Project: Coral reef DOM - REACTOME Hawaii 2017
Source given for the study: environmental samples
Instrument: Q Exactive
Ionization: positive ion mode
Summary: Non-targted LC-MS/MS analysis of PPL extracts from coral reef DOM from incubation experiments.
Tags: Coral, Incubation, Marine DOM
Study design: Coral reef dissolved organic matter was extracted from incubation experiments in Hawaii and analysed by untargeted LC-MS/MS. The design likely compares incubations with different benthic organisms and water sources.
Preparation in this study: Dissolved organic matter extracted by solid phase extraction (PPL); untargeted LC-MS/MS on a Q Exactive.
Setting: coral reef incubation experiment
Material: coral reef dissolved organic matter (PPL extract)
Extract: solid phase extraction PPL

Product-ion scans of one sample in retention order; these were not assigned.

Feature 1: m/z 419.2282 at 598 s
#,M/Z,rel. int.
1,111.008,15
2,115.075,999
3,129.018,417
4,139.003,100
5,157.013,236
6,185.081,180
7,213.076,23
8,217.035,40
9,259.154,16
10,341.197,17

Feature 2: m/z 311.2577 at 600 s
#,M/Z,rel. int.
1,79.054,70
2,81.070,257
3,83.086,240
4,93.070,122
5,95.086,237
6,97.101,172
7,107.086,93
8,109.101,102
9,111.117,55
10,121.101,193
11,123.117,60
12,135.117,156
13,149.133,66
14,311.258,999

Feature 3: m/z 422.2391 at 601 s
#,M/Z,rel. int.
1,101.060,999
2,129.018,153
3,185.081,112
4,259.154,19

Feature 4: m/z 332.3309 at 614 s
#,M/Z,rel. int.
1,91.054,394
2,240.269,241
3,332.331,999

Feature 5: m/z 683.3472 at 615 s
#,M/Z,rel. int.
1,83.049,27
2,104.983,19
3,169.084,32
4,227.126,253
5,229.105,18
6,331.172,23
7,373.220,53
8,389.215,210
9,431.262,50
10,447.257,132
11,479.227,31
12,512.210,40
13,571.223,16
14,683.347,999

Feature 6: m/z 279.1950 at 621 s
#,M/Z,rel. int.
1,95.086,35
2,119.085,39
3,131.086,37
4,145.101,220
5,149.023,78
6,159.117,197
7,163.112,30
8,191.107,128
9,201.164,227
10,205.122,95
11,219.057,28
12,219.174,60
13,247.169,999
14,279.195,75

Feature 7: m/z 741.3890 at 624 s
#,M/Z,rel. int.
1,83.049,22
2,127.075,19
3,169.083,28
4,227.126,142
5,285.167,122
6,287.147,22
7,389.215,27
8,431.262,44
9,447.257,168
10,489.304,37
11,505.298,139
12,537.267,38
13,570.250,32
14,741.389,999

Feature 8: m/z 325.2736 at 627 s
#,M/Z,rel. int.
1,79.054,66
2,81.070,215
3,83.086,231
4,93.070,132
5,95.086,258
6,97.101,166
7,107.086,103
8,109.101,111
9,111.117,68
10,121.101,172
11,135.117,139
12,149.133,57
13,176.107,123
14,325.273,999

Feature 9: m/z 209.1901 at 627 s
#,M/Z,rel. int.
1,83.049,109
2,95.086,135
3,97.065,63
4,107.086,75
5,109.101,85
6,111.080,197
7,121.101,48
8,125.096,178
9,135.080,121
10,135.117,117
11,139.112,58
12,153.127,245
13,167.143,256
14,209.190,999

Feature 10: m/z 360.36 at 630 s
#,M/Z,rel. int.
1,91.054,362
2,129.018,17
3,185.081,7
4,268.300,235
5,360.363,999

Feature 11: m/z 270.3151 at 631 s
#,M/Z,rel. int.
1,111.008,31
2,112.011,14
3,139.003,105
4,140.006,71
5,157.013,100
6,158.017,78
7,270.315,999

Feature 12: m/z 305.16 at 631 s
#,M/Z,rel. int.
1,111.008,37
2,129.018,999
3,139.003,168
4,147.029,50
5,157.013,318
6,175.024,10
7,185.081,344
8,203.091,12
9,213.076,14

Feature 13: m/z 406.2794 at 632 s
#,M/Z,rel. int.
1,111.008,19
2,129.018,943
3,139.002,29
4,157.013,67
5,185.081,999
6,213.076,15
7,259.154,330
8,361.223,16

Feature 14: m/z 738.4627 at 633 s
#,M/Z,rel. int.
1,81.070,10
2,83.049,13
3,111.008,20
4,129.018,892
5,139.003,25
6,157.013,77
7,185.081,999
8,213.076,21
9,259.154,519
10,361.222,108
11,447.348,43
12,448.350,15

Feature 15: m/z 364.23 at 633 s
#,M/Z,rel. int.
1,81.070,38
2,95.086,42
3,109.101,39
4,129.018,999
5,130.022,591
6,131.023,809
7,132.026,314
8,157.013,54
9,158.017,43
10,159.018,62
11,185.081,245
12,186.084,372
13,187.086,401
14,188.089,286

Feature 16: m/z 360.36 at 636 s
#,M/Z,rel. int.
1,91.054,332
2,268.300,211
3,279.195,8
4,297.206,12
5,360.363,999

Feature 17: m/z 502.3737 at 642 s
#,M/Z,rel. int.
1,85.101,192
2,87.044,110
3,89.060,999
4,121.065,524
5,133.086,665
6,147.080,154
7,165.091,419
8,177.112,165
9,209.118,156
10,247.206,237
11,291.232,368
12,359.207,469
13,447.346,86
14,485.347,266

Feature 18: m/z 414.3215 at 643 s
#,M/Z,rel. int.
1,85.101,228
2,89.060,513
3,93.070,84
4,121.065,726
5,133.086,227
6,147.081,72
7,165.091,450
8,177.113,66
9,183.102,46
10,209.117,123
11,247.205,74
12,271.154,999
13,291.232,71
14,397.295,103

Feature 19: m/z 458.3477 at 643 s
#,M/Z,rel. int.
1,85.101,198
2,89.060,888
3,98.984,153
4,121.065,833
5,133.086,710
6,147.081,150
7,165.091,619
8,177.113,63
9,209.118,252
10,247.206,187
11,291.232,265
12,315.180,999
13,441.320,294
14,447.346,145

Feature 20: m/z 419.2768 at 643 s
#,M/Z,rel. int.
1,81.070,13
2,95.085,16
3,109.101,11
4,115.075,11
5,115.093,7
6,129.018,7
7,157.013,8
8,224.104,9
9,226.863,8
10,293.137,17
11,334.222,9
12,373.274,9
13,419.276,999

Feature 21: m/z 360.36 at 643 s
#,M/Z,rel. int.
1,91.054,303
2,95.086,7
3,105.070,6
4,157.013,8
5,268.300,199
6,279.232,9
7,319.208,15
8,360.363,999

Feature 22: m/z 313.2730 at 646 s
#,M/Z,rel. int.
1,81.070,120
2,83.086,117
3,85.101,158
4,89.060,19
5,95.086,192
6,97.101,71
7,103.075,24
8,109.101,117
9,111.117,11
10,123.117,49
11,137.132,26
12,239.238,40
13,257.248,65
14,313.273,999

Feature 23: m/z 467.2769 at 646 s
#,M/Z,rel. int.
1,81.070,25
2,85.101,21
3,95.086,40
4,98.984,37
5,109.101,23
6,155.010,114
7,281.136,20
8,282.139,27
9,313.273,251
10,365.193,45
11,366.197,197
12,425.215,114
13,426.218,999
14,449.266,30

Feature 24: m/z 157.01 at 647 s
#,M/Z,rel. int.
1,97.101,12
2,111.008,969
3,129.018,158
4,139.003,999
5,142.099,10
6,150.033,10
7,157.013,111

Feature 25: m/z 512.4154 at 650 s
#,M/Z,rel. int.
1,85.101,168
2,87.044,36
3,89.060,999
4,97.101,40
5,99.117,26
6,111.117,31
7,117.091,53
8,133.086,547
9,177.112,164
10,257.247,68
11,301.273,39
12,327.201,89
13,447.347,54
14,495.389,126

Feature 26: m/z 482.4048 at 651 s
#,M/Z,rel. int.
1,91.057,186
2,167.056,221
3,223.064,589
4,224.065,207
5,225.042,387
6,225.061,441
7,226.044,154
8,227.040,363
9,287.007,120
10,299.058,456
11,300.062,277
12,301.059,999
13,357.068,286
14,447.347,89

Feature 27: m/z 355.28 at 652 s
#,M/Z,rel. int.
1,75.026,15
2,91.057,945
3,93.037,29
4,114.073,21
5,266.998,26
6,268.978,200
7,285.009,852
8,303.019,98
9,355.282,999

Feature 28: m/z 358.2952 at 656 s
#,M/Z,rel. int.
1,81.070,31
2,83.086,37
3,90.055,999
4,93.070,17
5,95.086,43
6,97.101,41
7,107.086,21
8,109.101,17
9,111.117,23
10,121.101,47
11,135.117,35
12,280.263,35
13,340.285,153
14,358.298,22

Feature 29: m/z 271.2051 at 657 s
#,M/Z,rel. int.
1,81.070,10
2,109.101,37
3,119.086,12
4,159.117,21
5,169.101,14
6,183.116,11
7,187.112,382
8,201.128,12
9,215.143,82
10,229.159,17
11,243.174,17
12,243.211,11
13,253.194,19
14,271.204,999

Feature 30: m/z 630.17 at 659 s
#,M/Z,rel. int.
1,91.057,319
2,167.055,130
3,223.064,503
4,225.043,403
5,227.022,89
6,281.050,124
7,285.010,278
8,297.082,134
9,299.061,999
10,355.070,791
11,359.029,208
12,429.088,85
13,447.347,80
14,563.075,81

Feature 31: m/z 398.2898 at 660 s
#,M/Z,rel. int.
1,85.101,150
2,95.085,16
3,117.055,999
4,121.065,75
5,133.065,57
6,135.081,20
7,139.033,13
8,149.060,19
9,149.096,126
10,165.091,27
11,177.091,118
12,255.123,333
13,357.226,13
14,398.292,26

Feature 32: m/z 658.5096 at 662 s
#,M/Z,rel. int.
1,85.101,130
2,87.044,68
3,89.060,999
4,97.101,59
5,107.071,20
6,111.117,24
7,117.091,85
8,133.086,579
9,177.112,156
10,271.263,53
11,283.175,19
12,315.290,21
13,447.346,73
14,641.482,27

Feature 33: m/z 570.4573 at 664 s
#,M/Z,rel. int.
1,85.101,138
2,87.044,41
3,89.060,999
4,111.117,21
5,117.091,62
6,133.086,554
7,177.112,187
8,221.139,19
9,271.263,58
10,315.290,43
11,371.229,72
12,447.346,66
13,553.429,63
14,570.457,19

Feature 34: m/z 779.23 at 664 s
#,M/Z,rel. int.
1,91.057,999
2,167.056,319
3,285.008,398
4,286.009,244
5,299.061,542
6,300.060,460
7,301.058,450
8,355.070,395
9,356.072,439
10,357.068,625
11,358.068,385
12,359.029,337
13,360.029,304
14,361.026,317

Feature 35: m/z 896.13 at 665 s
#,M/Z,rel. int.
1,91.057,367
2,92.083,35
3,107.053,30
4,149.045,71
5,167.056,353
6,225.044,47
7,239.095,46
8,239.729,32
9,299.062,53
10,357.014,189
11,359.029,596
12,418.991,49
13,445.084,999
14,742.980,51

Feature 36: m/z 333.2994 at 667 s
#,M/Z,rel. int.
1,83.086,11
2,85.101,161
3,87.044,19
4,89.060,999
5,97.101,11
6,107.070,50
7,133.086,199
8,151.097,321

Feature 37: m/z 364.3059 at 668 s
#,M/Z,rel. int.
1,85.101,266
2,89.060,999
3,97.102,32
4,99.117,36
5,107.070,35
6,117.055,81
7,133.086,270
8,151.097,931
9,161.081,41
10,179.091,119
11,281.888,24
12,319.285,317
13,347.280,35
14,364.301,491

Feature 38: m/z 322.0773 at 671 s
#,M/Z,rel. int.
1,90.040,14
2,95.901,13
3,121.039,15
4,189.111,18
5,266.997,24
6,281.049,108
7,283.029,148
8,299.061,999
9,307.133,17

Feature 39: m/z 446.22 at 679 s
#,M/Z,rel. int.
1,89.006,70
2,91.057,241
3,104.983,813
4,111.044,151
5,115.076,405
6,117.091,870
7,175.133,228
8,179.020,73
9,237.062,151
10,251.186,141
11,359.030,90
12,360.030,310
13,411.187,999
14,429.198,161

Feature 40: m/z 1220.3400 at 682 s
#,M/Z,rel. int.
1,91.057,728
2,149.045,124
3,167.056,328
4,225.043,289
5,239.096,171
6,268.979,165
7,281.051,102
8,285.009,690
9,299.061,686
10,355.071,999
11,359.029,758
12,371.101,158
13,373.081,127
14,429.090,281

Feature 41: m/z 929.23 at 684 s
#,M/Z,rel. int.
1,91.057,382
2,167.055,130
3,285.007,113
4,287.006,74
5,299.060,152
6,301.059,180
7,355.070,81
8,356.072,199
9,357.070,239
10,358.069,156
11,359.027,118
12,360.029,115
13,361.026,83
14,929.226,999

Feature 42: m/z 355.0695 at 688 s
#,M/Z,rel. int.
1,75.026,21
2,91.057,999
3,93.037,24
4,114.073,34
5,266.998,30
6,268.978,230
7,285.009,932
8,303.020,127
9,339.039,14
10,355.070,714

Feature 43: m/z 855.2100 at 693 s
#,M/Z,rel. int.
1,91.057,192
2,167.056,53
3,286.012,46
4,287.006,82
5,299.060,70
6,300.063,52
7,301.059,72
8,355.070,55
9,356.072,53
10,357.069,110
11,358.070,84
12,361.028,53
13,362.029,56
14,855.208,999

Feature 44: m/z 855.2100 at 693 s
#,M/Z,rel. int.
1,91.057,139
2,167.056,41
3,285.010,45
4,286.010,50
5,287.007,54
6,301.058,61
7,355.072,40
8,356.071,70
9,357.070,106
10,358.069,90
11,360.030,40
12,361.028,67
13,362.029,46
14,855.208,999

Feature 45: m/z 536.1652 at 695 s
#,M/Z,rel. int.
1,91.057,111
2,149.045,145
3,167.055,298
4,221.084,29
5,223.064,43
6,225.043,48
7,239.095,81
8,281.050,111
9,283.030,66
10,299.061,999
11,344.977,154
12,359.029,87
13,415.037,128
14,503.107,40

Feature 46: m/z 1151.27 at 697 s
#,M/Z,rel. int.
1,91.057,999
2,167.056,305
3,285.007,330
4,287.007,264
5,299.061,391
6,300.062,248
7,301.059,328
8,355.071,473
9,356.069,450
10,357.068,571
11,358.068,308
12,360.030,298
13,361.026,466
14,1151.279,563

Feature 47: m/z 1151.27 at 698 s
#,M/Z,rel. int.
1,91.057,999
2,167.056,314
3,225.044,294
4,285.007,420
5,287.005,316
6,299.061,460
7,301.060,307
8,355.070,444
9,356.071,417
10,357.067,546
11,358.069,372
12,359.029,417
13,361.027,364
14,1151.275,487

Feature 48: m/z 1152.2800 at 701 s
#,M/Z,rel. int.
1,91.057,895
2,167.056,368
3,285.009,272
4,287.006,444
5,299.062,379
6,300.064,260
7,301.061,301
8,355.070,321
9,356.071,308
10,357.070,494
11,359.030,250
12,360.029,292
13,361.028,342
14,1152.280,999

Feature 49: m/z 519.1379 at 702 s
#,M/Z,rel. int.
1,91.057,205
2,149.045,135
3,167.056,370
4,223.063,45
5,225.044,58
6,239.095,90
7,266.999,24
8,281.051,111
9,283.031,108
10,299.061,999
11,344.977,213
12,359.028,61
13,415.037,92
14,447.346,49

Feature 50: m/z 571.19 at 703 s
#,M/Z,rel. int.
1,91.057,734
2,167.056,468
3,223.064,194
4,237.079,570
5,238.079,811
6,239.077,549
7,240.077,245
8,299.061,660
9,300.060,999
10,301.059,959
11,302.060,815
12,356.071,613
13,357.069,422
14,358.067,902

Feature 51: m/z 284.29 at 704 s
#,M/Z,rel. int.
1,88.076,999
2,97.101,389
3,98.076,416
4,102.091,594
5,242.141,461

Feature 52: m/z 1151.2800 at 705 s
#,M/Z,rel. int.
1,91.057,999
2,167.055,355
3,285.009,464
4,287.008,356
5,299.060,388
6,301.059,424
7,355.070,570
8,356.070,392
9,357.068,610
10,358.069,369
11,359.029,493
12,360.029,355
13,361.028,475
14,1151.278,522

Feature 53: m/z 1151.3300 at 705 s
#,M/Z,rel. int.
1,91.057,999
2,285.009,422
3,286.010,247
4,287.006,330
5,299.061,406
6,300.060,271
7,301.059,257
8,355.070,372
9,356.070,443
10,357.068,460
11,358.070,227
12,359.029,273
13,360.028,272
14,361.027,347

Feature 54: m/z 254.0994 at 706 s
#,M/Z,rel. int.
1,86.060,25
2,87.044,539
3,101.060,12
4,172.097,999
5,186.113,12
6,194.079,47
7,208.132,40
8,222.113,32
9,254.100,126

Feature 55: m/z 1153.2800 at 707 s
#,M/Z,rel. int.
1,91.057,405
2,285.009,83
3,286.008,80
4,288.005,64
5,299.062,74
6,301.054,62
7,356.073,60
8,357.068,271
9,358.067,196
10,361.027,112
11,362.025,68
12,430.090,63
13,1153.286,999

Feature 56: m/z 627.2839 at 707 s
#,M/Z,rel. int.
1,91.057,147
2,167.056,46
3,237.079,147
4,238.080,97
5,239.096,48
6,240.096,44
7,285.009,119
8,286.009,78
9,299.060,104
10,300.062,88
11,355.070,224
12,356.071,354
13,374.081,42
14,627.285,999

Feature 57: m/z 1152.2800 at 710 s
#,M/Z,rel. int.
1,91.057,798
2,167.056,247
3,285.010,288
4,287.007,283
5,299.061,240
6,300.063,345
7,301.059,429
8,355.072,290
9,356.071,316
10,357.068,575
11,358.069,300
12,359.029,216
13,361.025,400
14,1152.285,999

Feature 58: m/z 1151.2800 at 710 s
#,M/Z,rel. int.
1,91.057,999
2,167.055,286
3,285.008,336
4,286.009,273
5,299.060,407
6,300.061,283
7,301.058,315
8,355.070,500
9,356.071,345
10,357.068,454
11,359.029,313
12,360.029,255
13,361.027,416
14,1151.282,553

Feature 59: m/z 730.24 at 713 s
#,M/Z,rel. int.
1,91.057,138
2,137.001,138
3,211.019,141
4,223.064,44
5,285.038,531
6,286.038,274
7,355.071,123
8,359.026,59
9,360.062,40
10,467.102,534
11,468.103,999
12,541.120,311
13,542.122,991
14,616.144,53

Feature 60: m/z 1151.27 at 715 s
#,M/Z,rel. int.
1,91.057,999
2,167.055,255
3,285.008,304
4,287.007,271
5,299.060,351
6,300.061,302
7,301.059,247
8,355.070,439
9,356.071,365
10,357.068,416
11,359.029,274
12,360.030,287
13,361.027,289
14,1151.278,415

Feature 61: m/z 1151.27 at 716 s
#,M/Z,rel. int.
1,91.057,999
2,167.056,354
3,285.009,522
4,287.006,322
5,299.062,366
6,300.062,338
7,301.058,338
8,355.070,490
9,357.069,539
10,358.068,305
11,359.029,317
12,360.029,294
13,361.025,398
14,1151.283,528

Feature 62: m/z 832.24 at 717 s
#,M/Z,rel. int.
1,91.057,534
2,149.045,162
3,167.055,409
4,221.084,153
5,225.043,267
6,239.095,550
7,281.050,102
8,285.009,446
9,299.061,890
10,344.976,160
11,355.070,999
12,359.028,319
13,415.036,145
14,418.998,102

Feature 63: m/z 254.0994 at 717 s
#,M/Z,rel. int.
1,86.060,23
2,87.044,542
3,151.076,22
4,172.097,999
5,186.113,11
6,194.078,61
7,208.134,50
8,222.112,42
9,254.100,134

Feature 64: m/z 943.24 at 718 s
#,M/Z,rel. int.
1,91.057,999
2,237.080,572
3,238.080,330
4,239.074,272
5,287.006,329
6,299.060,336
7,300.061,253
8,301.060,256
9,355.069,276
10,356.071,321
11,357.069,425
12,358.069,255
13,361.026,373
14,943.242,960

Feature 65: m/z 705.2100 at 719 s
#,M/Z,rel. int.
1,91.057,999
2,167.055,230
3,223.065,256
4,285.009,395
5,286.009,228
6,287.006,278
7,299.059,232
8,301.058,271
9,355.071,342
10,356.070,381
11,357.068,596
12,358.068,366
13,360.030,285
14,361.027,398

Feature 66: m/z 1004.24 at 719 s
#,M/Z,rel. int.
1,91.057,291
2,129.840,42
3,167.054,52
4,169.052,60
5,258.170,39
6,287.006,68
7,357.068,101
8,358.068,85
9,361.026,159
10,431.087,48
11,598.121,53
12,1004.247,999

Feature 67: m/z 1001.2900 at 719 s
#,M/Z,rel. int.
1,91.057,999
2,167.056,270
3,285.009,440
4,286.008,255
5,287.007,203
6,299.061,542
7,300.062,337
8,301.059,233
9,355.070,534
10,356.071,478
11,357.069,343
12,359.029,383
13,360.029,303
14,361.026,259

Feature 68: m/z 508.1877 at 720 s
#,M/Z,rel. int.
1,223.063,39
2,237.079,999
3,311.098,19
4,459.137,15

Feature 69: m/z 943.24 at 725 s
#,M/Z,rel. int.
1,91.057,659
2,167.055,235
3,237.079,478
4,238.081,152
5,239.078,284
6,285.009,241
7,286.009,142
8,300.060,135
9,301.061,338
10,356.071,293
11,357.068,423
12,361.029,140
13,362.027,153
14,943.240,999

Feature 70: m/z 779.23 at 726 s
#,M/Z,rel. int.
1,91.057,999
2,167.055,343
3,223.063,252
4,225.043,306
5,285.010,334
6,299.060,477
7,300.062,396
8,301.059,341
9,355.070,274
10,356.069,524
11,357.068,393
12,358.069,267
13,360.030,404
14,361.028,316

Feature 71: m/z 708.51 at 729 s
#,M/Z,rel. int.
1,101.031,22
2,137.878,21
3,278.027,22
4,327.077,124
5,383.140,325
6,439.203,564
7,440.202,28
8,495.265,999
9,496.270,27
10,497.275,44
11,551.328,583
12,554.953,23
13,607.391,556
14,663.454,472

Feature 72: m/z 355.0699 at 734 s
#,M/Z,rel. int.
1,82.945,47
2,90.977,100
3,91.057,999
4,256.926,25
5,267.000,27
6,268.979,201
7,285.009,949
8,303.020,122
9,355.070,705

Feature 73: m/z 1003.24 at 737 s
#,M/Z,rel. int.
1,91.057,528
2,167.056,204
3,285.009,213
4,286.010,94
5,287.007,212
6,299.060,248
7,301.060,101
8,355.071,100
9,356.071,197
10,357.067,404
11,358.068,200
12,360.027,192
13,361.025,106
14,1003.245,999

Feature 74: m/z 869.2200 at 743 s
#,M/Z,rel. int.
1,91.057,238
2,237.079,135
3,238.080,106
4,239.076,120
5,286.009,86
6,287.006,118
7,299.061,82
8,301.058,136
9,355.071,96
10,356.071,103
11,357.070,185
12,358.069,165
13,361.026,109
14,869.223,999

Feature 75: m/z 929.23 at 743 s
#,M/Z,rel. int.
1,91.057,244
2,167.056,42
3,287.006,46
4,300.063,81
5,301.058,66
6,355.070,80
7,356.073,94
8,357.068,176
9,358.071,84
10,359.030,40
11,360.030,41
12,361.027,91
13,362.027,47
14,929.227,999

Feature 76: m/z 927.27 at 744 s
#,M/Z,rel. int.
1,91.057,999
2,167.055,336
3,285.009,506
4,286.009,362
5,287.007,262
6,299.061,483
7,300.061,328
8,301.059,281
9,355.070,621
10,356.071,618
11,357.068,545
12,359.029,493
13,360.030,334
14,361.026,363

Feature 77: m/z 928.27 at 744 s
#,M/Z,rel. int.
1,91.057,999
2,167.056,309
3,285.008,418
4,287.006,350
5,299.061,353
6,300.062,300
7,301.059,385
8,355.070,506
9,356.071,399
10,357.068,534
11,359.028,323
12,360.029,273
13,361.026,483
14,431.087,241

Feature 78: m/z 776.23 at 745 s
#,M/Z,rel. int.
1,91.057,898
2,149.045,142
3,167.055,349
4,223.064,302
5,225.043,343
6,268.978,161
7,281.050,103
8,285.009,806
9,299.061,999
10,355.070,920
11,359.029,662
12,371.101,217
13,373.081,86
14,429.089,196

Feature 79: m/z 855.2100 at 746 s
#,M/Z,rel. int.
1,91.057,159
2,285.009,46
3,287.007,45
4,288.008,39
5,299.062,39
6,300.062,36
7,301.059,80
8,355.067,50
9,356.071,57
10,357.069,106
11,358.068,70
12,361.029,54
13,362.028,38
14,855.207,999

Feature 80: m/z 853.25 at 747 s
#,M/Z,rel. int.
1,91.057,999
2,167.056,257
3,285.009,458
4,286.009,332
5,287.007,273
6,299.060,410
7,300.061,292
8,355.070,496
9,356.071,485
10,357.068,431
11,358.069,261
12,359.028,301
13,360.028,281
14,361.025,289

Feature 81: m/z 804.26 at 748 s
#,M/Z,rel. int.
1,137.001,215
2,211.019,113
3,285.010,29
4,285.038,115
5,286.039,44
6,299.062,46
7,355.072,48
8,359.058,442
9,360.059,330
10,467.102,380
11,468.103,536
12,541.121,470
13,542.122,999
14,616.140,70

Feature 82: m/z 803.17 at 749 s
#,M/Z,rel. int.
1,137.001,160
2,158.964,24
3,211.020,81
4,226.952,34
5,285.037,166
6,299.060,30
7,359.057,470
8,467.103,663
9,486.244,22
10,541.121,999
11,545.441,21
12,583.626,22
13,615.138,84
14,639.981,25

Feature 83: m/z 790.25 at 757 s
#,M/Z,rel. int.
1,91.057,678
2,149.045,112
3,167.055,309
4,223.064,162
5,225.043,203
6,237.079,934
7,268.978,101
8,281.051,108
9,285.009,581
10,299.061,999
11,355.070,923
12,359.029,713
13,371.101,218
14,429.089,327

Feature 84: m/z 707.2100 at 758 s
#,M/Z,rel. int.
1,91.057,999
2,223.064,306
3,224.064,227
4,285.008,414
5,286.010,230
6,287.006,271
7,299.062,392
8,300.062,336
9,301.059,287
10,355.069,353
11,356.070,487
12,357.069,561
13,358.069,468
14,361.027,277

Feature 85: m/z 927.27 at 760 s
#,M/Z,rel. int.
1,91.057,999
2,167.056,281
3,285.009,453
4,286.009,265
5,287.007,240
6,299.061,444
7,300.062,288
8,301.059,208
9,355.070,502
10,356.071,437
11,357.069,396
12,359.029,381
13,360.029,331
14,361.027,305

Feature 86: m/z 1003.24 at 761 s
#,M/Z,rel. int.
1,91.057,632
2,167.055,219
3,285.010,206
4,299.062,299
5,300.062,210
6,301.061,123
7,302.059,128
8,355.070,202
9,356.071,295
10,357.068,327
11,358.068,270
12,360.030,204
13,361.026,295
14,1003.249,999

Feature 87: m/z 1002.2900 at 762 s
#,M/Z,rel. int.
1,91.057,999
2,167.055,362
3,225.043,283
4,285.009,473
5,287.007,300
6,299.061,563
7,300.062,280
8,301.059,338
9,355.070,436
10,356.070,284
11,357.068,569
12,359.029,460
13,360.030,260
14,361.026,438

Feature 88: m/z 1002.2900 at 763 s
#,M/Z,rel. int.
1,91.057,999
2,167.055,331
3,285.008,514
4,286.009,117
5,287.007,239
6,299.062,493
7,300.062,308
8,301.058,394
9,355.071,363
10,356.071,408
11,357.068,547
12,359.026,383
13,360.030,279
14,361.028,369

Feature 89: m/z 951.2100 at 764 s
#,M/Z,rel. int.
1,91.057,97
2,137.000,50
3,211.019,62
4,285.038,48
5,299.061,42
6,355.071,79
7,356.070,60
8,359.022,81
9,360.030,42
10,433.075,285
11,467.102,275
12,507.095,66
13,541.121,999
14,615.141,181

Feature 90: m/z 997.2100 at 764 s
#,M/Z,rel. int.
1,137.001,22
2,211.020,47
3,285.038,49
4,359.058,27
5,433.076,340
6,467.103,179
7,507.097,60
8,541.121,999
9,615.140,211
10,615.296,13
11,663.275,13
12,929.083,14
13,929.229,212

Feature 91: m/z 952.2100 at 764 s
#,M/Z,rel. int.
1,91.058,169
2,137.001,112
3,355.070,128
4,357.071,94
5,359.029,142
6,433.077,260
7,434.074,192
8,467.101,250
9,468.101,242
10,507.095,96
11,541.121,719
12,542.122,999
13,615.138,118
14,616.140,193
